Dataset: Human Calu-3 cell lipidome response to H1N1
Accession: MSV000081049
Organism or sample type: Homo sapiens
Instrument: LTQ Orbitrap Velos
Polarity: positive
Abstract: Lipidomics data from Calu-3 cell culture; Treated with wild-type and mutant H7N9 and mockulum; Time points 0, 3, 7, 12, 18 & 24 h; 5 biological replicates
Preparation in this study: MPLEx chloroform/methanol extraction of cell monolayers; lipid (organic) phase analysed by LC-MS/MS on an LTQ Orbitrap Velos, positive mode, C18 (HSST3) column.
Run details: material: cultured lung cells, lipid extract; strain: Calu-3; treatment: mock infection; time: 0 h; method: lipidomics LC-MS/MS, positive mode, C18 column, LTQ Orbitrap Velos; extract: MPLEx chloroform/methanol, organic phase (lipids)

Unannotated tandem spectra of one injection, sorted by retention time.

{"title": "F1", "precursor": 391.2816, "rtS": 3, "mz_array": [279.078, 148.908, 113.008, 260.923, 166.936], "intensity_array": [100, 82, 30, 26, 18]}

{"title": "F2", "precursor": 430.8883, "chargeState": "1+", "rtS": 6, "mz_array": [320.890, 318.901, 208.909, 210.862], "intensity_array": [100, 49, 11, 5]}

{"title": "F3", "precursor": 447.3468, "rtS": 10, "mz_array": [289.065, 141.045, 307.088, 431.019, 428.940, 99.038, 85.086, 429.848, 149.043, 403.199], "intensity_array": [100, 72, 38, 34, 12, 10, 10, 7, 6, 3]}

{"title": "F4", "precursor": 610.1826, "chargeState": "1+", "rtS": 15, "mz_array": [355.069, 221.084, 285.009, 299.061, 281.050, 149.045, 400.985, 239.095, 415.035, 418.993, 344.976, 266.998], "intensity_array": [100, 32, 27, 18, 17, 16, 13, 10, 9, 6, 6, 3]}

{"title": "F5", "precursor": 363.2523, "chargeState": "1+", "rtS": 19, "mz_array": [247.015, 344.915, 99.039, 148.952, 265.083, 345.885, 162.820], "intensity_array": [100, 20, 18, 18, 16, 5, 5]}

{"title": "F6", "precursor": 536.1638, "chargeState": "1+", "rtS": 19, "mz_array": [299.061, 281.051, 149.045, 344.976, 415.036, 221.084, 167.055, 359.028, 341.017, 326.965, 225.042, 223.063, 147.066, 239.094], "intensity_array": [100, 85, 80, 31, 20, 15, 13, 13, 11, 9, 9, 8, 6, 5]}

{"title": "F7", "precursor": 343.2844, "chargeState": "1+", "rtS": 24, "mz_array": [231.019, 118.933, 325.031, 243.046, 240.060, 326.262, 282.974, 298.842, 100.983, 273.047, 307.186, 269.133, 142.995, 201.042, 283.796, 301.811, 202.965, 302.972, 258.937, 197.103, 199.028, 165.162], "intensity_array": [100, 38, 35, 26, 22, 12, 8, 7, 7, 6, 6, 6, 5, 5, 4, 4, 4, 3, 3, 3, 3, 3]}

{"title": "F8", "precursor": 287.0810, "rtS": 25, "mz_array": [176.992, 269.146, 270.063, 259.267, 225.031], "intensity_array": [100, 14, 6, 3, 3]}

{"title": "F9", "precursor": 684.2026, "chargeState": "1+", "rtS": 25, "mz_array": [359.028, 341.017, 355.070, 221.084, 429.088, 149.045, 225.043, 285.010, 281.050, 400.984, 239.095, 299.060, 475.004, 223.064, 418.995, 167.056, 415.033, 300.922, 320.061, 207.033, 258.018, 257.100, 610.231, 168.144, 288.862], "intensity_array": [100, 77, 70, 44, 38, 34, 29, 25, 15, 15, 13, 13, 8, 7, 5, 5, 4, 4, 4, 4, 3, 3, 3, 3, 3]}

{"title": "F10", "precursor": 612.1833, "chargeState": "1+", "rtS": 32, "mz_array": [357.067, 355.070, 356.070, 221.084, 285.009, 149.045, 287.007, 239.094, 299.061, 402.981, 417.031, 223.081, 301.060, 222.085, 281.050, 286.010, 283.046, 282.051, 420.994, 416.036, 300.060, 400.984, 473.515, 195.101, 569.490, 308.114, 430.003, 288.167], "intensity_array": [100, 68, 46, 32, 27, 21, 17, 17, 17, 14, 14, 13, 11, 11, 10, 8, 7, 7, 7, 6, 5, 5, 5, 5, 4, 4, 4, 4]}

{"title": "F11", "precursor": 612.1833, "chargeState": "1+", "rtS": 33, "mz_array": [357.034, 355.038, 355.994, 594.828, 579.202, 283.033, 593.759, 373.115, 281.070, 505.160, 371.026, 221.031, 551.987], "intensity_array": [100, 55, 38, 16, 14, 7, 6, 6, 5, 3, 3, 3, 3]}

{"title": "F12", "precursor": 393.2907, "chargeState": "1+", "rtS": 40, "mz_array": [281.113, 280.172, 375.240, 149.908, 148.970, 150.985, 113.025, 352.131, 263.135, 376.163, 261.155, 348.933, 262.181, 352.848, 168.020, 349.719, 169.080, 255.312, 307.991, 330.894, 295.033, 377.020, 337.108, 331.779, 269.184, 333.168, 344.875, 172.860], "intensity_array": [100, 92, 87, 59, 57, 34, 31, 29, 28, 17, 17, 16, 15, 14, 13, 12, 11, 11, 10, 10, 10, 9, 9, 9, 9, 7, 7, 6]}

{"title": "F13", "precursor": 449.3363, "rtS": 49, "mz_array": [432.061, 430.932, 388.828, 109.073, 444.047, 432.904, 289.083, 384.693, 404.844, 389.837, 406.854, 364.041, 239.117, 85.093, 407.733, 366.313, 408.705, 141.103, 385.803, 403.238, 373.047, 300.349, 290.041, 288.163, 304.807, 233.060, 227.269, 401.660], "intensity_array": [100, 75, 21, 19, 18, 18, 17, 16, 16, 14, 14, 14, 12, 12, 11, 11, 10, 10, 10, 9, 9, 9, 8, 7, 7, 7, 6, 6]}

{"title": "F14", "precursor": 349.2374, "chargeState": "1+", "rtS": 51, "mz_array": [233.144, 247.185, 331.103, 149.031, 251.162, 136.006, 332.002, 289.126, 313.147, 265.086, 307.749, 308.888, 332.853, 239.268, 303.236, 274.092, 221.113, 304.986, 223.175, 304.100, 286.974, 179.159, 297.103, 165.082, 219.008, 317.950, 306.012, 237.127], "intensity_array": [100, 91, 75, 53, 46, 20, 20, 18, 17, 16, 15, 15, 11, 10, 8, 8, 7, 7, 7, 7, 7, 6, 6, 6, 6, 5, 5, 5]}

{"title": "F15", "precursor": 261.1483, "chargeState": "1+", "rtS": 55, "mz_array": [243.117, 216.957, 217.864, 219.064, 244.140, 219.936, 205.122, 233.085, 201.175, 191.188, 187.166, 231.165, 234.833, 149.036, 173.116, 202.167, 115.053, 203.155, 81.003, 220.959, 100.088], "intensity_array": [100, 50, 45, 34, 26, 18, 15, 12, 10, 7, 7, 6, 6, 6, 6, 5, 4, 4, 4, 3, 3]}

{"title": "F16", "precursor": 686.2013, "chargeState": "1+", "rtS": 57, "mz_array": [431.068, 429.045, 430.055, 357.095, 341.041, 667.895, 355.111, 669.005, 343.012, 625.833, 641.794, 221.116, 645.552, 653.501, 356.159, 565.803, 642.962, 549.586, 446.207], "intensity_array": [100, 49, 38, 17, 14, 14, 11, 10, 9, 9, 4, 4, 4, 4, 4, 3, 3, 3, 3]}

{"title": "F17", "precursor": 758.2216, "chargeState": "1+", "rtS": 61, "mz_array": [503.099, 281.011, 429.108, 739.999, 341.087, 740.805, 184.126, 698.039, 698.990, 355.169, 415.237, 697.256, 265.157, 657.376, 741.710, 448.707, 720.592, 295.168, 661.824, 719.581, 693.937, 221.043, 369.106, 714.212, 299.039, 710.765, 359.081, 694.840], "intensity_array": [100, 89, 68, 20, 14, 14, 11, 9, 8, 8, 8, 7, 6, 6, 6, 5, 5, 4, 4, 4, 4, 4, 4, 3, 3, 3, 3, 3]}

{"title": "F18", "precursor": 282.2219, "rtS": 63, "mz_array": [265.251, 264.093, 247.262, 212.262, 237.023, 246.108, 238.108, 250.019, 266.064, 208.062, 156.141, 210.929, 135.109, 222.111, 226.257, 128.171, 254.774, 139.038, 251.787, 185.971, 143.082], "intensity_array": [100, 45, 37, 10, 10, 8, 7, 5, 5, 5, 5, 5, 4, 4, 4, 4, 4, 3, 3, 3, 3]}

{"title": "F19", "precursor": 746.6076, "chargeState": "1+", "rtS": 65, "mz_array": [728.259, 184.071, 729.160, 702.667, 686.895, 605.560, 737.499, 685.963, 547.347, 710.709, 606.723, 659.069, 729.908, 701.680, 688.553, 543.059, 489.101, 730.583, 720.634, 587.233, 732.850, 638.042, 724.536, 711.474, 719.669, 704.617, 416.085, 684.913], "intensity_array": [100, 53, 36, 35, 34, 29, 22, 18, 16, 14, 12, 12, 11, 10, 9, 8, 8, 8, 7, 7, 7, 7, 6, 6, 6, 6, 6, 6]}

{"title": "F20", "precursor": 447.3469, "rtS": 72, "mz_array": [289.066, 141.113, 307.106, 431.019, 85.114, 429.915, 429.025, 386.996, 149.067, 402.783], "intensity_array": [100, 56, 48, 25, 9, 8, 8, 6, 5, 4]}

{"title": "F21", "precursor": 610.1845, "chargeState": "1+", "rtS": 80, "mz_array": [355.070, 221.084, 285.009, 149.045, 299.061, 281.050, 400.985, 415.036, 239.095, 418.994, 267.000, 344.976], "intensity_array": [100, 30, 27, 16, 16, 15, 11, 11, 11, 6, 4, 4]}

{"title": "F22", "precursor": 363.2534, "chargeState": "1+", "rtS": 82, "mz_array": [247.018, 99.057, 148.909, 265.061, 344.895, 345.890], "intensity_array": [100, 24, 21, 20, 20, 6]}

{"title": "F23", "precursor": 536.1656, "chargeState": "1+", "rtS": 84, "mz_array": [299.061, 281.051, 149.045, 415.036, 344.976, 359.028, 341.018, 221.084, 167.055, 223.064, 326.966, 147.066, 239.095, 225.043, 355.071], "intensity_array": [100, 91, 64, 54, 24, 17, 14, 13, 12, 11, 8, 6, 5, 4, 4]}

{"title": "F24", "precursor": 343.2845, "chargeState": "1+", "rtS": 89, "mz_array": [231.156, 119.119, 325.072, 243.160, 299.260, 326.132, 101.059, 302.036, 298.320, 327.083, 300.009, 262.973, 314.966, 280.849, 267.082, 143.035, 283.122, 297.218], "intensity_array": [100, 37, 27, 22, 9, 9, 8, 6, 6, 5, 5, 4, 4, 4, 4, 3, 3, 3]}

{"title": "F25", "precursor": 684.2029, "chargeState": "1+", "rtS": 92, "mz_array": [359.028, 341.017, 149.045, 221.084, 225.043, 285.009, 355.070, 400.984, 299.062, 239.096, 281.050, 167.055, 324.986, 266.999, 418.992, 223.061, 314.743, 617.848, 207.033, 131.001, 669.752, 624.291, 489.809, 203.769, 604.948, 235.802, 139.920, 176.841], "intensity_array": [100, 79, 53, 49, 48, 42, 39, 22, 21, 19, 18, 11, 9, 8, 7, 7, 5, 5, 5, 5, 4, 4, 4, 4, 4, 4, 4, 4]}

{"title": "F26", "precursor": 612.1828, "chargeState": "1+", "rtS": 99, "mz_array": [357.068, 355.070, 221.085, 356.070, 149.045, 285.009, 299.063, 417.032, 223.081, 287.007, 239.095, 402.983, 281.049, 286.010, 222.084, 420.989, 301.055, 241.091, 167.055, 300.063, 151.043, 530.055, 203.941, 270.921, 239.859, 265.765, 193.009, 206.975], "intensity_array": [100, 63, 32, 31, 27, 26, 17, 15, 14, 14, 14, 12, 11, 10, 8, 8, 8, 6, 6, 5, 5, 5, 4, 4, 4, 4, 4, 4]}

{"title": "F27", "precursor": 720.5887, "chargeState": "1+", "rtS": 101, "mz_array": [702.754, 184.135, 660.548, 676.306, 677.208, 712.106, 657.341, 369.376, 662.640, 684.237, 703.572, 624.518, 526.921, 671.902, 705.390, 659.347, 684.942, 614.750, 541.949, 689.386, 404.401, 682.482, 560.073, 535.584, 390.937, 619.010, 511.096, 575.974], "intensity_array": [100, 64, 61, 55, 45, 37, 27, 17, 17, 16, 15, 14, 13, 13, 13, 12, 12, 12, 12, 12, 11, 11, 10, 10, 9, 9, 8, 8]}

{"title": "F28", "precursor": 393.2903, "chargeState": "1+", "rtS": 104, "mz_array": [281.118, 149.017, 375.000, 280.209, 113.075, 150.024, 375.901, 279.263, 263.104, 151.078, 351.905, 262.122, 352.902, 331.063, 287.264, 167.996, 349.005, 334.902, 357.184, 376.855, 305.191, 293.975, 289.156, 336.087, 219.110, 385.030, 349.774, 191.105], "intensity_array": [100, 64, 54, 48, 34, 30, 29, 23, 14, 13, 13, 12, 11, 10, 10, 10, 10, 9, 8, 8, 8, 6, 6, 6, 6, 5, 5, 5]}

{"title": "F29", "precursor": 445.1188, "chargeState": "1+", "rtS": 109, "mz_array": [429.068, 426.898, 428.163, 400.801, 436.810, 385.084, 429.831, 341.054, 403.768], "intensity_array": [100, 12, 12, 11, 6, 5, 4, 4, 3]}

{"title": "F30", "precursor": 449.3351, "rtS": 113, "mz_array": [430.962, 431.988, 388.892, 433.105, 291.136, 109.137, 403.865, 430.344, 290.172, 142.153, 340.118, 406.947, 408.923, 405.100, 363.827, 405.855, 309.118, 285.108, 308.297, 389.896, 413.022, 419.919, 407.804, 414.965, 368.861, 349.146, 365.209, 307.354], "intensity_array": [100, 81, 45, 45, 35, 30, 27, 24, 24, 20, 19, 19, 18, 17, 15, 15, 15, 14, 13, 13, 12, 12, 11, 10, 9, 9, 8, 8]}
